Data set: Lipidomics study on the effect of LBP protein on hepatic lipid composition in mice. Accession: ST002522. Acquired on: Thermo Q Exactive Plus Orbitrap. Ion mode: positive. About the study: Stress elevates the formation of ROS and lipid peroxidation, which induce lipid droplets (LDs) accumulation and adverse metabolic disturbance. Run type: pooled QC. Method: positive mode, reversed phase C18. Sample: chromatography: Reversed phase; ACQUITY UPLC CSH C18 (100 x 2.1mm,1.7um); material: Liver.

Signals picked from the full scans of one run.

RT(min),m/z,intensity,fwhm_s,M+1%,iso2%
8.81,790.5393,6.3e6,8,55,-
8.81,208.4006,5.2e6,7,-,-
8.81,870.5423,3.7e6,5,41,-
8.83,1535.1574,1.0e7,5,108,47
8.83,1509.1440,3.8e6,8,89,55
8.83,1603.1511,1.8e6,9,-,-
8.83,610.1879,1.1e6,11,-,-
8.85,728.5228,4.2e6,6,-,-
8.85,1406.1463,3.6e6,5,-,-
8.85,730.5371,1.0e6,8,-,-
8.85,251.2014,7.3e5,9,-,-
8.87,369.3528,9.7e6,8,24,-
8.87,792.5934,9.0e6,6,39,-
8.87,776.5814,4.1e6,6,49,-
8.87,384.3357,9.6e5,9,-,-
8.87,429.3746,8.1e5,10,-,-
8.89,704.5248,4.2e6,5,-,-
8.89,762.5088,1.4e6,7,-,-
8.91,858.5302,1.1e7,7,52,18
8.91,584.5630,2.6e6,6,-,-
8.91,862.6274,2.6e6,5,-,-
8.91,884.6128,2.4e6,5,59,-
8.91,738.5094,1.3e6,11,-,-
8.91,1598.1267,1.1e6,9,-,-
8.91,277.2171,9.3e5,6,-,-
8.91,520.5107,8.9e5,7,-,-
8.92,796.5869,4.5e6,9,42,-
8.92,1672.0858,4.0e6,6,97,65
8.92,814.5397,3.3e6,6,71,-
8.92,742.5372,3.0e6,8,-,-
8.92,209.1332,2.1e6,7,-,-
8.92,862.5640,1.6e6,5,-,-
8.92,209.1393,1.1e6,6,-,-
8.92,209.3842,9.3e5,5,-,-
8.92,575.5057,7.4e5,5,-,-
8.94,766.5770,3.4e6,6,-,-
8.94,652.5414,1.3e6,5,-,-
8.96,1464.1051,1.1e7,5,86,-
8.96,577.5213,5.9e6,6,39,-
8.96,786.5071,3.4e6,6,-,-
8.96,1538.1201,3.4e6,3,74,-
8.96,313.2744,1.3e6,13,-,-
8.98,1496.0725,7.2e6,6,125,-
8.98,1588.1347,3.8e6,3,-,-
8.98,778.5415,3.1e6,3,-,-
8.98,1615.1525,3.1e6,3,-,-
8.98,818.5694,2.5e6,4,-,-
9.00,729.5931,3.3e6,7,-,-
9.04,1669.1329,1.1e7,7,110,66
9.04,782.9864,3.5e6,9,-,-
9.04,391.0295,2.3e6,6,-,-
9.04,226.1507,1.7e6,5,-,-
9.06,226.1453,2.4e6,6,-,-
9.06,341.3056,2.4e6,7,-,-
9.06,794.0615,2.1e6,7,-,-
9.08,301.5428,7.1e6,12,-,-
9.08,623.5060,5.0e6,10,47,-
9.08,930.6100,3.8e6,7,-,-
9.08,787.5850,3.0e6,10,-,-
9.11,1554.0576,7.6e6,6,131,73
9.11,301.5394,6.3e6,12,-,-
9.13,202.3943,1.1e7,7,-,-
9.13,202.4003,6.2e6,7,-,-
9.13,1677.0987,3.0e6,4,-,-
9.13,859.6070,2.7e6,4,-,-
9.13,756.5568,2.3e6,7,-,-
9.15,830.5697,7.9e6,6,54,-
9.15,301.5488,7.7e6,7,-,-
9.15,649.5213,3.7e6,5,-,-
9.17,749.5368,4.4e6,5,-,-
9.17,466.5362,4.3e6,4,-,-
9.17,792.5850,2.3e6,6,-,-
9.19,1522.0858,3.8e6,8,96,-
9.20,880.5950,1.2e7,6,46,17
9.20,863.5692,5.7e6,6,-,-
9.20,1507.0991,3.0e6,4,-,-
9.20,1621.1305,2.4e6,8,-,-
9.22,603.5369,9.9e6,6,54,-
9.22,379.0429,2.4e6,5,-,-
9.24,1570.1063,7.0e6,7,131,-
9.24,758.9682,5.4e6,7,138,-
9.24,379.0288,5.1e6,6,40,-
9.24,379.2797,4.2e6,6,-,-
9.24,759.9315,3.1e6,6,-,-
9.29,1578.1525,4.7e6,5,95,65
9.29,837.6117,2.5e6,9,-,-
9.30,816.5552,4.6e6,8,67,-
9.30,838.5597,3.1e6,9,82,-
9.34,700.5759,5.2e6,6,64,-
9.34,1593.1748,4.4e6,6,-,-
9.36,690.5096,1.2e7,6,53,-
9.36,730.5438,4.5e6,7,60,-
9.36,846.6049,4.0e6,8,-,-
9.36,794.5689,3.8e6,4,71,-
9.36,1552.0592,2.9e6,5,-,-
9.38,762.5075,8.0e6,8,45,-
9.38,841.6468,3.5e6,6,-,-
9.39,599.5064,1.0e7,6,44,-
9.39,788.5484,4.6e6,5,-,-
9.39,1530.0531,1.4e6,5,-,-
9.41,1548.1036,5.6e6,10,91,-
9.41,327.2540,1.3e6,41,-,-
9.43,430.3817,8.2e6,6,40,-
9.43,778.5414,4.7e6,7,46,-
9.43,429.3741,3.9e6,6,-,-
9.43,826.5992,2.3e6,7,-,-
9.45,788.5191,9.9e6,4,44,-
9.45,830.5704,3.0e6,11,-,-
9.45,1562.1196,1.8e6,4,-,-
9.45,853.6470,1.4e6,4,-,-
9.45,1531.0577,1.2e6,8,-,-
9.45,279.2328,1.2e6,10,-,-
9.47,625.5221,6.9e6,6,40,-
9.47,744.5580,6.1e6,4,50,-
9.47,867.6622,3.5e6,6,-,-
9.47,1554.0603,2.0e6,8,121,-
9.49,1574.1207,1.2e7,6,100,73
9.49,1655.1174,7.2e6,5,94,52
9.49,202.1435,6.1e6,8,-,-
9.49,603.5375,4.7e6,7,54,-
9.49,837.6096,4.5e6,9,-,-
9.49,930.6104,4.3e6,5,52,-
9.49,202.1496,3.9e6,8,-,-
9.49,202.3944,3.2e6,9,-,-
9.49,860.6194,3.1e6,9,68,-
9.49,1616.1681,3.1e6,5,90,-
9.49,202.4004,2.0e6,8,-,-
9.49,775.5519,2.0e6,5,-,-
9.51,831.5733,2.0e6,7,-,-
9.53,1542.1527,6.9e6,8,113,44
9.53,656.5274,3.8e6,7,-,-
9.53,784.2068,1.2e6,8,-,-
9.55,1590.1512,1.9e6,10,-,-
9.56,1530.1529,7.0e6,6,108,-
9.56,1482.0560,3.5e6,8,-,-
9.56,1533.1082,3.5e6,3,-,-
9.56,784.9886,3.2e6,9,-,-
9.56,770.5726,1.8e6,6,-,-
9.56,1522.0844,1.6e6,10,-,-
9.58,738.5076,6.6e6,7,45,-
9.58,575.5056,5.3e6,6,42,-
9.58,606.5116,2.7e6,7,35,-
9.58,1456.0389,1.7e6,4,-,-
9.60,692.5614,2.2e6,7,-,-
9.60,1462.0898,2.0e6,5,-,-
9.60,1475.0906,1.2e6,6,-,-
9.62,792.5557,8.6e6,6,43,-
9.62,1526.1207,6.1e6,9,117,49
9.62,792.5928,4.9e6,8,57,-
9.62,1458.0569,4.0e6,7,105,34
9.62,918.6102,3.9e6,6,47,-
9.62,1620.1941,3.2e6,7,110,47
9.62,1580.1693,3.2e6,7,92,68
9.62,641.5535,2.9e6,5,47,-
9.62,1512.1088,2.4e6,5,68,-
9.64,832.5865,9.5e6,15,53,-
9.64,202.6474,4.2e6,7,14,-
9.64,202.6535,3.3e6,7,-,-
9.64,1606.1856,3.1e6,6,94,56
9.64,202.8983,2.2e6,8,-,-
9.64,301.5415,1.9e6,8,-,-
9.64,202.9041,1.5e6,8,-,-
9.64,1480.0397,9.5e5,8,-,-
9.66,1552.1358,5.1e6,7,91,51
9.66,818.5695,4.7e6,7,54,-
9.66,1538.1220,3.0e6,6,81,-
9.66,843.6611,1.4e6,6,57,-
9.66,1541.1323,8.5e5,3,-,-
9.66,536.1675,8.4e5,10,-,-
9.67,1484.0733,1.2e7,5,83,40
9.67,838.5628,3.4e6,9,-,-
9.67,601.5216,2.8e6,7,54,-
9.67,1514.1191,2.0e6,7,-,-
9.67,295.2277,1.6e6,53,-,-
9.67,1529.1302,1.0e6,4,-,-
9.67,277.2171,1.0e6,29,-,-
9.67,1428.8621,7.5e5,4,-,-
9.69,814.5624,6.5e6,9,54,-
9.69,630.5123,2.3e6,6,45,-
9.69,1506.0550,1.7e6,6,83,-
9.69,1548.1025,9.0e5,8,118,-
9.69,747.6051,8.4e5,5,-,-
9.69,556.5315,7.1e5,6,-,-
9.69,905.5979,6.9e5,9,-,-
9.69,806.6151,6.0e5,10,-,-
9.69,780.4940,5.7e5,5,-,-
9.69,1536.0984,5.6e5,5,-,-
9.69,762.5867,4.2e5,6,-,-
9.72,706.5434,1.2e7,6,49,13
9.72,718.5773,3.3e6,9,41,-
9.72,524.5055,3.3e6,6,36,-
9.72,506.4950,2.0e6,6,-,-
9.72,786.5079,1.3e6,7,51,-
9.72,297.2434,1.2e6,45,-,-
9.72,480.5518,5.5e5,5,-,-
9.72,682.5436,4.6e5,6,-,-
9.73,780.5534,5.7e6,15,47,-
9.73,711.4987,3.1e6,6,41,-
9.73,804.5553,2.8e6,12,45,-
9.73,546.4872,1.1e6,5,40,-
9.73,831.5735,8.1e5,8,-,-
9.73,1531.0583,8.0e5,5,-,-
9.73,424.4522,3.8e5,4,-,-
9.75,790.5748,8.1e6,5,49,-
9.75,807.6396,6.0e5,7,-,-
9.75,611.4678,4.6e5,6,-,-
9.77,656.5280,1.0e7,8,51,13
9.77,788.5220,7.1e6,7,46,-
9.77,750.5465,6.1e6,5,51,13
9.77,661.4836,4.5e6,7,58,11
9.77,684.5599,1.1e6,5,39,-
9.77,677.4571,1.0e6,4,47,-
9.77,810.5120,9.2e5,5,-,-
9.77,826.6010,8.4e5,8,46,-
9.77,804.4950,5.5e5,5,-,-
9.77,764.5590,4.1e5,4,-,-
9.79,816.5916,7.3e6,5,54,18
9.79,754.5415,4.8e6,7,-,-
9.79,742.5769,4.5e6,7,47,-
9.79,637.4833,4.1e6,4,47,12
9.79,886.6349,2.1e6,5,53,-
9.79,1532.0707,1.3e6,8,83,56
9.79,822.5432,1.3e6,19,47,-
9.79,660.5594,9.7e5,4,-,-
9.79,615.5012,9.2e5,4,-,-
9.79,311.2591,7.9e5,18,-,-
9.79,611.1881,6.3e5,14,-,-
9.79,286.2385,5.6e5,11,-,-
9.79,1554.0561,5.4e5,5,-,-
9.79,1572.0987,5.4e5,11,105,-
9.79,781.6422,4.2e5,4,-,-
9.79,274.2748,3.9e5,5,-,-
9.79,685.2061,3.9e5,9,-,-
9.80,794.5698,1.2e7,5,54,-
9.80,826.5604,1.3e6,5,50,87
9.80,625.5220,6.3e5,8,-,-
9.80,804.5942,5.1e5,4,-,-
9.82,932.6254,4.6e6,6,56,25
9.82,820.6246,4.5e6,6,47,-
9.82,655.5690,3.0e6,6,44,-
9.82,1538.1225,1.3e6,4,99,-
9.82,915.5993,1.2e6,3,-,-
9.82,818.2818,1.2e6,4,-,-
9.82,819.2829,1.2e6,4,-,-
9.82,293.2120,5.8e5,11,-,-
9.82,337.2747,4.6e5,7,-,-
9.85,1606.1836,9.2e6,6,100,57
9.87,1600.1339,4.9e6,6,122,70
9.87,1576.1363,4.7e6,7,124,68
9.87,1592.1665,1.7e6,7,112,74
9.87,1624.1312,9.1e5,10,-,-
9.89,629.5536,1.1e7,6,49,8
9.89,208.9046,9.1e6,7,-,-
9.89,1644.1997,7.9e6,6,98,52
9.89,889.5844,4.9e6,6,54,-
9.89,1694.2124,3.0e6,6,104,-
9.89,1690.1766,2.0e6,5,112,-
9.89,831.7312,1.7e6,5,-,-
9.89,202.6533,1.1e6,9,-,-
9.89,857.0888,8.0e5,9,-,-
9.90,1618.1841,6.4e6,9,97,54
9.90,845.5929,1.4e6,9,78,-
9.90,1598.1169,1.3e6,5,54,-
9.90,1274.3886,1.3e6,5,-,-
9.90,1617.1705,1.1e6,7,-,-
9.90,1641.1644,9.1e5,6,-,-
9.90,384.3354,9.0e5,28,-,-
9.92,1558.1249,7.5e6,6,109,49
9.92,704.5252,1.8e6,6,-,-
9.92,1603.1526,1.5e6,12,-,-
9.92,267.1962,7.4e5,27,-,-
9.95,632.5284,1.1e7,6,43,-
9.95,1588.1379,1.2e6,5,130,-
9.95,341.3064,6.3e5,11,-,-
9.97,746.5135,5.0e6,5,-,-
9.97,872.5587,2.9e6,12,56,-
9.97,821.6289,9.6e5,5,-,-
9.97,1522.0933,8.9e5,5,-,-
9.99,710.5757,9.9e6,5,47,-
9.99,703.4735,6.8e6,5,-,-
9.99,776.5233,4.4e6,5,-,-
9.99,790.5385,3.4e6,7,57,-
9.99,337.2748,3.3e6,6,-,-
9.99,665.5172,2.5e6,6,-,-
9.99,830.5707,7.3e5,5,-,-
9.99,229.1441,5.9e5,6,-,-
10.01,832.5858,6.3e6,7,-,-
10.01,780.5568,6.2e6,7,53,-
10.01,792.5932,1.4e6,5,54,-
10.01,804.5552,1.4e6,6,-,-
10.01,731.5465,1.2e6,6,-,-
10.02,770.6087,9.4e6,7,41,-
10.02,772.5280,5.4e6,7,46,19
10.02,840.5785,5.1e6,11,58,-
10.02,998.2922,3.1e6,4,90,77
10.02,788.5877,2.1e6,6,30,-
10.04,1490.1177,5.5e6,5,-,-
10.04,1544.1650,4.2e6,12,100,-
10.04,1568.1653,2.8e6,6,103,-
10.04,1484.1077,1.7e6,6,-,-
10.04,824.5426,1.5e6,5,-,-
10.04,746.5699,1.5e6,6,-,-
10.04,778.6072,9.6e5,4,-,-
10.04,1486.1178,9.0e5,5,-,-
10.06,1492.1277,3.1e6,5,-,-
10.06,776.5608,2.6e6,5,48,-
10.06,745.5643,1.6e6,4,-,-
10.06,1526.1165,1.1e6,5,-,-
10.06,1503.1243,1.0e6,6,-,-
10.06,299.2588,6.1e5,18,-,-
10.08,1516.1367,3.9e6,4,93,72
10.08,753.5910,2.5e6,5,-,-
10.08,606.5126,1.3e6,8,-,-
10.08,313.2746,1.3e6,34,-,-
10.08,659.5455,1.1e6,6,-,-
10.11,820.5897,3.3e6,6,-,-
10.11,882.6110,1.9e6,4,-,-
10.11,605.5537,1.7e6,5,-,-
10.12,1542.1503,6.0e6,6,101,-
10.15,380.2876,2.7e6,5,-,-
10.15,380.0364,2.5e6,5,-,-
10.17,700.5316,2.9e6,6,-,-
10.18,730.5430,6.9e6,7,57,-
10.18,1546.1824,6.4e6,12,-,-
10.18,932.6269,3.2e6,6,-,-
10.24,202.9044,1.2e7,7,-,-
10.24,811.4911,5.0e6,5,-,-
10.24,811.0074,3.5e6,5,-,-
10.25,651.5375,3.3e6,5,-,-
10.25,209.1520,2.0e6,3,-,-
10.26,1646.2153,7.0e6,6,107,63
10.26,1578.1529,4.4e6,8,101,63
10.26,815.6171,3.2e6,6,-,-
10.27,757.6244,5.5e6,5,-,-
10.29,848.6191,6.8e6,7,51,-
10.29,783.6405,4.1e6,7,51,-
10.29,770.6085,2.5e6,5,-,-
10.29,295.2277,1.5e6,8,-,-
10.31,790.5627,6.3e6,8,51,-
10.31,301.5407,5.0e6,11,-,-
10.31,814.5381,3.8e6,8,49,-
10.31,821.5905,1.6e6,7,-,-
10.31,1618.1780,1.2e6,5,-,-
10.31,764.5251,1.2e6,7,61,-
10.33,582.5114,4.7e6,7,41,-
10.33,848.5598,2.9e6,4,-,-
10.33,796.6241,2.2e6,7,-,-
10.33,756.5567,1.8e6,5,-,-
10.33,858.6012,1.5e6,4,-,-
10.33,282.2799,7.8e5,5,-,-
10.33,1601.1403,6.7e5,4,-,-
10.35,494.5678,1.2e7,5,42,-
10.35,663.4991,9.7e6,4,-,-
10.35,337.2748,2.3e6,5,-,-
10.35,738.5476,1.3e6,4,-,-
10.37,818.6092,1.0e7,6,50,19
10.37,824.5595,3.8e6,13,55,-
10.37,862.6339,2.3e6,11,-,-
10.37,840.5778,2.2e6,4,34,-
10.37,641.5167,1.8e6,5,-,-
10.37,1569.1696,1.1e6,5,-,-
10.38,1547.1871,5.6e6,9,52,-
10.38,1201.8861,2.5e6,8,-,-
10.41,1594.1795,4.9e6,9,111,-
10.41,1583.6902,2.5e6,8,86,-
10.41,798.0964,2.4e6,9,-,-
10.41,1599.6622,2.0e6,7,-,-
10.41,795.6105,1.5e6,5,-,-
10.43,684.5588,5.0e6,7,51,-
10.43,692.5245,3.6e6,6,-,-
10.43,393.2953,2.3e6,6,-,-
10.43,393.0444,2.1e6,7,-,-
10.43,610.5351,1.7e6,14,-,-
10.43,772.5875,1.4e6,11,-,-
10.44,723.5146,4.8e6,7,35,-
10.44,786.9911,4.1e6,10,110,-
10.44,1449.0541,1.8e6,7,-,-
10.44,766.5401,1.2e6,16,-,-
10.44,203.1568,1.1e6,9,-,-
10.46,301.5413,4.6e6,10,-,-
10.46,736.5457,2.1e6,9,-,-
10.46,1635.2165,2.0e6,6,-,-
10.46,632.5275,1.7e6,5,-,-
10.48,708.5155,7.9e6,10,58,-
10.48,748.5882,7.0e6,9,56,-
10.48,1504.1359,6.3e6,7,97,49
10.48,797.5913,4.6e6,9,-,-
10.48,726.5477,3.0e6,6,-,-
10.50,740.5235,3.3e6,4,-,-
10.52,577.5207,1.6e6,6,-,-
10.54,738.5453,2.7e6,4,-,-
10.56,733.6254,7.3e6,8,58,-
10.56,809.6547,4.3e6,7,23,-
10.56,1560.0957,2.6e6,9,40,-
10.56,1528.1346,2.4e6,10,76,-
10.56,1579.1556,1.9e6,10,-,-
10.57,301.5464,2.7e6,14,-,-
10.57,763.5970,1.6e6,11,-,-
10.59,1562.1199,1.1e7,6,98,51
10.59,869.6766,8.4e6,7,62,17
